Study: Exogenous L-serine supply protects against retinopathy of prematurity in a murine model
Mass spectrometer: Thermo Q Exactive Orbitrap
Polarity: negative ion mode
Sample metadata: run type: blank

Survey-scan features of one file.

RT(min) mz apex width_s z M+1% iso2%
14.90 164.0816 8.0e3 46 - - -
14.90 158.0710 7.5e3 36 - - -
14.93 122.0346 4.4e4 51 - - -
14.93 148.0503 4.2e4 51 - - -
14.93 136.0503 4.1e4 29 - - -
14.93 92.0242 3.2e4 51 - - -
14.93 134.0346 2.9e4 62 - - -
14.93 186.0772 2.9e4 62 - - -
14.93 147.0663 2.6e4 29 - - -
14.93 175.0612 2.4e4 28 - - -
14.93 108.0190 2.4e4 18 - - -
14.93 189.0770 2.1e4 21 - - -
14.93 162.0659 1.9e4 50 - - -
14.93 196.9276 1.9e4 115 - - -
14.93 149.0456 1.9e4 51 - - -
14.93 202.0722 1.8e4 30 - - -
14.93 177.0768 1.8e4 61 - - -
14.93 187.0613 1.7e4 26 - - -
14.93 172.0615 1.7e4 40 - - -
14.93 107.0238 1.6e4 29 - - -
14.93 190.0721 1.5e4 52 - - -
14.93 106.0594 1.3e4 21 - - -
14.93 93.0083 1.1e4 23 - - -
14.93 68.0129 1.1e4 77 - - -
14.93 135.0300 1.1e4 17 - - -
14.93 260.5120 1.0e4 8 - - -
14.93 225.0882 1.0e4 28 - - -
14.93 184.0615 9.6e3 21 - - -
14.93 200.0929 9.6e3 30 - - -
14.93 228.0879 9.6e3 25 - - -
14.93 308.5062 9.3e3 7 - - -
14.93 161.0819 9.3e3 26 - - -
14.93 166.0608 8.1e3 17 - - -
14.93 96.0554 7.8e3 68 - - -
14.93 134.0709 7.5e3 21 - - -
14.93 108.0554 7.5e3 30 - - -
14.93 160.0615 7.1e3 50 - - -
14.93 255.0990 6.7e3 37 - - -
14.95 107.0431 3.7e4 50 - - -
14.95 118.0398 3.6e4 50 - - -
14.95 157.0506 3.5e4 61 - - -
14.95 216.0879 1.5e4 34 - - -
14.95 242.8717 1.5e4 15 - - -
14.95 213.0882 1.3e4 32 - - -
14.95 138.0660 1.3e4 32 - - -
14.95 214.0722 1.3e4 40 - - -
14.95 201.0770 1.3e4 19 - - -
14.95 133.0393 1.2e4 22 - - -
14.95 119.0237 1.2e4 73 - - -
14.95 146.0346 1.2e4 28 - - -
14.95 161.0456 1.1e4 18 - - -
14.95 210.0773 1.1e4 21 - - -
14.95 188.0565 1.0e4 54 - - -
14.95 185.0820 9.9e3 30 - - -
14.95 174.0771 8.5e3 17 - - -
14.95 111.0187 8.0e3 39 - - -
14.95 226.0723 7.6e3 25 - - -
14.95 151.0612 7.5e3 34 - - -
14.95 199.0613 7.5e3 47 - - -
14.95 193.0718 7.1e3 54 - - -
14.95 84.4589 7.0e3 14 - - -
14.95 133.0587 6.6e3 52 - - -
14.97 240.8696 3.8e4 17 - - -
14.97 237.8700 2.9e4 11 - - -
14.97 238.8689 2.8e4 14 - - -
14.97 234.8710 2.6e4 10 - - -
14.97 236.8693 1.9e4 10 - - -
14.97 114.9326 1.9e4 81 - - -
14.97 239.8703 1.8e4 10 - - -
14.97 162.8921 9.5e3 11 - - -
14.97 116.9498 7.4e3 34 - - -
15.02 135.0285 2.3e4 203 - - -
15.02 174.0659 8.6e3 40 - - -
15.04 94.9958 4.1e4 19 - - -
15.04 198.9898 1.7e4 69 - - -
15.04 117.0192 1.0e4 17 - - -
15.04 164.0452 9.3e3 22 - - -
15.04 97.0394 8.0e3 52 - - -
15.07 79.9561 6.3e3 14 - - -
15.09 90.0086 4.1e4 25 - - -
15.09 173.0456 1.1e4 25 - - -
15.09 173.0820 9.7e3 62 - - -
15.09 200.0565 8.9e3 34 - - -
15.09 203.0925 7.7e3 30 - - -
15.09 155.0350 7.5e3 25 - - -
15.09 172.0504 7.0e3 21 - - -
15.11 130.0397 3.7e4 50 - - -
15.11 160.0502 1.6e4 51 - - -
15.11 144.0553 1.6e4 32 - - -
15.11 198.0772 1.5e4 40 - - -
15.11 146.0710 1.2e4 54 - - -
15.11 156.0554 9.4e3 8 - - -
15.11 89.0133 9.1e3 24 - - -
15.11 243.0988 8.1e3 32 - - -
15.11 211.0725 8.0e3 22 - - -
15.11 143.0350 6.9e3 21 - - -
15.11 142.0397 6.8e3 22 - - -
15.11 229.0832 6.8e3 51 - - -
15.11 176.0816 6.6e3 34 - - -
15.11 84.4598 6.5e3 11 - - -
